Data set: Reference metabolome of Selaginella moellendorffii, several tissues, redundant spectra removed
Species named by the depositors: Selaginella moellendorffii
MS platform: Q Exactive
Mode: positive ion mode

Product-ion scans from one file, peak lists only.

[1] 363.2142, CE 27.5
270.283 (1)
276.137 (1)
363.214 (100)

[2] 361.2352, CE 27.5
361.235 (100)

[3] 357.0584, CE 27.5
51.898 (3)
85.029 (5)
134.961 (3)
282.892 (4)
339.103 (6)
340.016 (4)
357.061 (100)

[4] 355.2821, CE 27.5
355.282 (100)

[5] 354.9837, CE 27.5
72.081 (13)
88.022 (15)
116.053 (28)
163.957 (9)
191.989 (14)
207.966 (8)
223.979 (8)
225.976 (18)
291.039 (26)
354.984 (100)

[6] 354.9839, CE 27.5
72.082 (13)
88.022 (19)
116.053 (22)
163.958 (9)
191.989 (13)
207.966 (9)
223.979 (9)
225.976 (15)
291.039 (22)
354.984 (100)

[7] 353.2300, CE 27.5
66.093 (1)
73.958 (1)
97.065 (1)
103.950 (1)
113.124 (1)
309.230 (1)
353.230 (100)

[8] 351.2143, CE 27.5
86.045 (1)
237.002 (1)
284.989 (1)
332.766 (1)
351.214 (100)

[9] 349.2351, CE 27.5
57.071 (6)
62.986 (4)
85.102 (6)
89.060 (5)
195.123 (5)
220.197 (4)
258.708 (4)
349.236 (100)

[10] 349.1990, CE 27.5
99.054 (4)
153.936 (3)
181.110 (4)
255.818 (4)
349.198 (100)

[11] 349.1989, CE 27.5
57.034 (16)
119.086 (4)
140.072 (4)
176.013 (4)
190.971 (4)
231.080 (4)
349.198 (100)

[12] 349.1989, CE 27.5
64.979 (1)
291.066 (2)
305.990 (1)
349.198 (100)

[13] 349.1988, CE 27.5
54.068 (2)
123.921 (2)
349.198 (100)

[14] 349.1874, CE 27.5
60.045 (4)
72.045 (18)
72.082 (32)
114.092 (80)
122.035 (4)
204.114 (3)
231.113 (6)
317.198 (7)
331.172 (13)
349.186 (100)

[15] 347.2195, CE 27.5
62.050 (1)
63.062 (1)
136.971 (1)
167.991 (1)
268.054 (1)
272.259 (1)
310.088 (1)
347.219 (100)

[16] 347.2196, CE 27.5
135.081 (5)
140.992 (3)
177.127 (4)
214.769 (3)
285.222 (4)
347.220 (100)

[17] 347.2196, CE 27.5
95.086 (2)
131.002 (2)
147.031 (3)
149.012 (3)
156.036 (14)
211.137 (2)
347.220 (100)

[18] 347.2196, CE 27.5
51.994 (5)
179.787 (7)
207.187 (6)
347.220 (100)

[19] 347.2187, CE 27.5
59.991 (10)
88.022 (47)
116.053 (100)
347.221 (5)

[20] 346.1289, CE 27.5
72.082 (18)
195.081 (51)
219.081 (43)
223.075 (32)
237.091 (59)
241.086 (68)
283.096 (100)
287.091 (28)
300.123 (50)
329.102 (92)

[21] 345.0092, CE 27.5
183.000 (2)
200.983 (1)
201.009 (11)
219.020 (100)
224.984 (1)
242.036 (4)
256.967 (6)
280.969 (2)
298.977 (31)
321.993 (22)

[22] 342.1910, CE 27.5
70.066 (100)
342.191 (27)

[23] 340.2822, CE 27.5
118.091 (1)
159.888 (1)
302.272 (1)
340.282 (100)

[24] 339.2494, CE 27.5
60.082 (2)
104.108 (100)
339.248 (2)

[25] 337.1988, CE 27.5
127.949 (1)
218.089 (1)
304.777 (1)
337.199 (100)

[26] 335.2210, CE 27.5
57.035 (14)
67.055 (15)
85.066 (19)
93.070 (15)
95.050 (23)
109.065 (36)
113.060 (100)
137.060 (13)
317.212 (27)
335.220 (56)

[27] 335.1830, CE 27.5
94.865 (2)
111.100 (3)
113.122 (4)
142.873 (4)
183.942 (3)
335.183 (100)

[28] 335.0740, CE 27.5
140.989 (2)
221.032 (3)
261.160 (5)
275.100 (3)
293.109 (2)
335.074 (100)

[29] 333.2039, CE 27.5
135.081 (4)
220.133 (5)
313.824 (3)
333.205 (100)

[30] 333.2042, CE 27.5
62.006 (4)
137.061 (5)
167.070 (6)
241.081 (4)
333.204 (100)

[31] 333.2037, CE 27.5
51.035 (1)
73.022 (1)
214.763 (1)
269.180 (1)
333.204 (100)

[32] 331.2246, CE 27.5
61.940 (11)
85.920 (10)
114.015 (10)
119.087 (11)
331.226 (100)

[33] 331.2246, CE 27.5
61.594 (2)
79.594 (2)
85.150 (2)
102.761 (2)
126.914 (2)
271.097 (2)
331.225 (100)

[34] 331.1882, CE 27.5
57.071 (13)
71.086 (15)
72.045 (11)
79.050 (12)
81.071 (13)
95.086 (10)
100.076 (19)
313.178 (22)
313.275 (11)
331.189 (100)

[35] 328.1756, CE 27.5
70.066 (100)
72.082 (2)
105.034 (2)
123.044 (1)
130.086 (18)
163.039 (3)
169.134 (2)
197.128 (1)
328.176 (53)

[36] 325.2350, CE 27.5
53.934 (1)
325.235 (100)

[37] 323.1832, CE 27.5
71.878 (1)
81.071 (1)
95.086 (1)
127.123 (1)
128.107 (1)
142.007 (1)
213.009 (1)
231.761 (1)
291.103 (1)
323.183 (100)

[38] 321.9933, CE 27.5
177.009 (2)
190.026 (3)
201.009 (9)
219.020 (100)
238.956 (1)
242.036 (4)
256.966 (6)
262.048 (2)
298.977 (34)
321.993 (13)

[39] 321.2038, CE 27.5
51.006 (2)
75.053 (2)
80.901 (2)
95.086 (3)
101.971 (2)
107.086 (3)
263.248 (2)
291.045 (2)
303.233 (18)
321.203 (100)

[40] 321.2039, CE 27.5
67.055 (1)
81.071 (1)
93.070 (1)
95.049 (1)
95.086 (1)
107.086 (1)
141.127 (1)
171.118 (1)
303.230 (1)
321.204 (100)

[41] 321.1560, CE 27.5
72.082 (24)
114.103 (35)
115.087 (11)
145.029 (19)
163.039 (85)
177.055 (39)
190.050 (15)
191.034 (21)
262.107 (11)
321.154 (100)

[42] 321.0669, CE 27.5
143.020 (6)
155.019 (4)
173.029 (7)
183.014 (5)
201.025 (100)
213.024 (5)
219.035 (95)
261.046 (22)
279.056 (6)
321.066 (14)

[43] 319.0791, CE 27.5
58.066 (16)
100.112 (3)
121.017 (3)
203.094 (4)
223.028 (3)
259.051 (3)
259.121 (45)
277.061 (4)
277.132 (31)
319.079 (100)

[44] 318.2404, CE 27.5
57.071 (1)
70.066 (1)
85.922 (1)
101.060 (2)
130.113 (1)
137.059 (1)
208.190 (1)
318.240 (100)

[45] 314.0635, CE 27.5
75.785 (1)
82.846 (1)
143.633 (1)
162.224 (1)
199.173 (1)
201.139 (1)
238.357 (1)
255.554 (1)
298.376 (1)
314.063 (100)

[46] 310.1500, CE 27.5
57.071 (15)
70.066 (9)
72.082 (10)
74.097 (100)
112.112 (6)
116.071 (5)
213.124 (5)
222.113 (13)
236.128 (6)
293.186 (8)

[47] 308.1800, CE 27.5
72.082 (4)
114.103 (15)
115.106 (7)
164.042 (5)
177.055 (66)
178.058 (100)
248.147 (5)
249.132 (5)
291.152 (5)
308.179 (100)

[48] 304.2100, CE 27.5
160.076 (16)
161.079 (20)
171.100 (1)
186.091 (38)
187.095 (75)
188.102 (25)
217.133 (1)
218.141 (15)
219.145 (33)
304.210 (100)

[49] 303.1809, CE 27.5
137.009 (6)
153.004 (35)
155.019 (15)
171.014 (100)
194.029 (3)
218.141 (3)
219.086 (2)
221.102 (11)
237.098 (25)
303.180 (49)

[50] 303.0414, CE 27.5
219.020 (6)
238.955 (21)
243.019 (9)
256.966 (100)
261.030 (90)
261.972 (9)
262.031 (9)
274.977 (20)
279.982 (51)
297.992 (5)

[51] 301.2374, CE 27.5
55.055 (2)
57.034 (72)
61.029 (17)
69.071 (4)
75.045 (2)
83.086 (2)
117.055 (100)
170.097 (5)
218.142 (4)
301.240 (13)

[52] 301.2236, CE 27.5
60.082 (1)
104.108 (100)
139.069 (2)
236.150 (1)
301.224 (1)

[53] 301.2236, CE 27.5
60.082 (1)
104.108 (100)
301.225 (1)

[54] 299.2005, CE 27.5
81.071 (31)
95.086 (28)
97.065 (25)
111.081 (34)
145.065 (15)
175.112 (43)
187.076 (39)
187.113 (22)
201.127 (100)
299.198 (86)

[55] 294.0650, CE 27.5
56.966 (71)
163.039 (12)
164.042 (11)
181.054 (19)
199.064 (43)
209.048 (17)
227.059 (100)
245.070 (54)
271.049 (29)
289.059 (21)

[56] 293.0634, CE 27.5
54.004 (1)
56.036 (1)
86.940 (1)
108.148 (1)
293.063 (100)

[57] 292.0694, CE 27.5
52.941 (1)
63.066 (1)
183.157 (1)
233.021 (27)
278.286 (1)
292.069 (100)

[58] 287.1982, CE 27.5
58.066 (2)
70.008 (1)
144.080 (7)
158.096 (2)
170.096 (6)
218.141 (7)
269.226 (3)
287.198 (100)

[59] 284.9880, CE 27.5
110.072 (10)
156.077 (5)
215.956 (4)
238.956 (20)
244.021 (19)
256.966 (71)
261.972 (7)
262.032 (100)
274.977 (9)
279.982 (32)

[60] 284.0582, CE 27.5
72.081 (2)
72.938 (3)
116.963 (2)
155.059 (2)
168.995 (2)
187.005 (15)
225.020 (13)
243.031 (10)
261.042 (100)
279.052 (6)

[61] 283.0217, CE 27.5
91.906 (90)
150.077 (100)
165.911 (78)
220.278 (94)
283.021 (92)

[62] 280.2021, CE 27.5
55.055 (1)
84.056 (10)
96.056 (1)
138.103 (78)
280.202 (100)

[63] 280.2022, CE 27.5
55.055 (1)
84.056 (10)
138.103 (79)
226.156 (1)
280.202 (100)

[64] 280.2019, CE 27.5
55.055 (1)
84.056 (10)
96.056 (2)
138.103 (81)
280.202 (100)

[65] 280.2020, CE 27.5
55.055 (1)
84.056 (9)
96.056 (1)
138.103 (79)
280.202 (100)

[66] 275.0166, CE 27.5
64.978 (12)
125.072 (20)
129.021 (20)
146.048 (22)
275.017 (100)

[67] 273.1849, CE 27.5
93.070 (58)
105.070 (19)
121.065 (63)
135.117 (18)
145.102 (22)
149.060 (89)
153.091 (23)
181.087 (34)
215.144 (43)
273.184 (100)

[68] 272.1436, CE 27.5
256.113 (1)
272.143 (100)

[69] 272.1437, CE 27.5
243.104 (1)
244.113 (1)
272.143 (100)

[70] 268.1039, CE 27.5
136.062 (100)
268.104 (7)

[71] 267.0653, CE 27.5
239.069 (2)
267.065 (100)

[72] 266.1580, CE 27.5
72.080 (4)
89.107 (3)
145.029 (18)
146.032 (26)
163.039 (13)
177.055 (45)
178.058 (100)
207.065 (45)
249.131 (8)
266.160 (22)

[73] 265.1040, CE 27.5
67.055 (1)
72.045 (33)
81.071 (2)
95.086 (2)
100.076 (100)
109.102 (1)
145.029 (1)
177.054 (2)
265.104 (3)

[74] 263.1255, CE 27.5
81.071 (1)
86.097 (1)
98.976 (1)
116.986 (1)
131.001 (1)
158.012 (1)
177.127 (1)
178.131 (2)
185.213 (1)
263.126 (100)

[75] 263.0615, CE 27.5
101.009 (9)
119.019 (11)
143.019 (84)
155.019 (7)
161.030 (100)
173.029 (16)
191.039 (7)
203.040 (35)
221.051 (9)
263.061 (46)

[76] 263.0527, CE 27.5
70.066 (40)
155.162 (12)
170.154 (7)
171.157 (32)
174.091 (5)
189.069 (3)
200.108 (9)
217.163 (45)
218.117 (17)
263.052 (100)

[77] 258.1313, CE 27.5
84.056 (35)
104.107 (3)
155.068 (23)
171.063 (100)
222.124 (2)
240.134 (23)
258.129 (45)

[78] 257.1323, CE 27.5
84.056 (63)
85.053 (8)
85.060 (24)
151.096 (1)
197.102 (6)
239.122 (8)
257.133 (100)

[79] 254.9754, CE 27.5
73.446 (60)
73.451 (70)
77.686 (51)
91.336 (64)
101.543 (71)
104.298 (55)
178.957 (64)
194.939 (100)
220.459 (69)
254.972 (78)

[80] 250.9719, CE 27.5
58.920 (4)
70.990 (4)
77.030 (4)
96.928 (6)
250.972 (100)

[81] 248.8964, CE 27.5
94.930 (100)
122.971 (1)
150.919 (5)
206.886 (21)
248.897 (20)

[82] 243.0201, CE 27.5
119.019 (21)
160.045 (17)
177.009 (31)
197.030 (12)
201.008 (9)
201.025 (17)
217.041 (14)
219.020 (100)
220.021 (79)
243.019 (60)

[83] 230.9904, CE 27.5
59.036 (39)
70.066 (46)
105.002 (100)
123.012 (72)
145.035 (68)
185.013 (59)
185.030 (98)

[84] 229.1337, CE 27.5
86.097 (1)
170.096 (100)
229.134 (9)

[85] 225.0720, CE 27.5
101.009 (36)
119.019 (100)
124.024 (15)
137.030 (15)
142.035 (82)
143.019 (3)
160.045 (11)
161.029 (54)
179.040 (38)
184.045 (7)

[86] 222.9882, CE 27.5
65.041 (5)
104.107 (7)
122.017 (6)
153.100 (6)
222.988 (100)

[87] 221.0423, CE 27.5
104.108 (100)
221.043 (1)

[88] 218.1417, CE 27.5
58.066 (1)
160.076 (42)
170.097 (1)
174.091 (3)
186.091 (100)
187.099 (18)
203.116 (1)
218.141 (11)

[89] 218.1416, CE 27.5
58.066 (1)
160.076 (40)
170.096 (2)
174.091 (2)
186.092 (100)
187.099 (19)
203.115 (2)
218.141 (13)

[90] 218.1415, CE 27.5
58.066 (2)
160.076 (41)
170.097 (2)
174.091 (3)
186.091 (100)
187.099 (17)
202.109 (2)
203.114 (3)
218.141 (15)

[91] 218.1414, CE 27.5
58.066 (1)
160.076 (39)
170.096 (1)
174.091 (2)
186.091 (100)
187.099 (17)
202.110 (1)
203.114 (2)
218.141 (14)

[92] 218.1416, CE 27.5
58.066 (1)
160.076 (44)
170.097 (2)
174.092 (2)
186.091 (100)
187.099 (17)
202.109 (2)
203.114 (2)
218.141 (13)

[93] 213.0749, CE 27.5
109.867 (15)
110.080 (15)
134.070 (14)
196.047 (100)
213.075 (89)

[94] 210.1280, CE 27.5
210.128 (100)

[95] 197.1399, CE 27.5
72.045 (11)
72.082 (15)
84.056 (25)
111.985 (31)
114.092 (79)
132.958 (43)
150.969 (25)
155.974 (43)
173.985 (20)
197.140 (100)

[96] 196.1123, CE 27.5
72.938 (3)
90.948 (1)
113.964 (12)
131.974 (3)
168.081 (1)
196.112 (100)

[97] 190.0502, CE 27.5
162.055 (100)
190.050 (58)

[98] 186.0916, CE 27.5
163.018 (1)
168.081 (1)
186.092 (100)

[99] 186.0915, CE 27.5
168.081 (1)
186.091 (100)

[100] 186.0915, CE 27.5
186.091 (100)
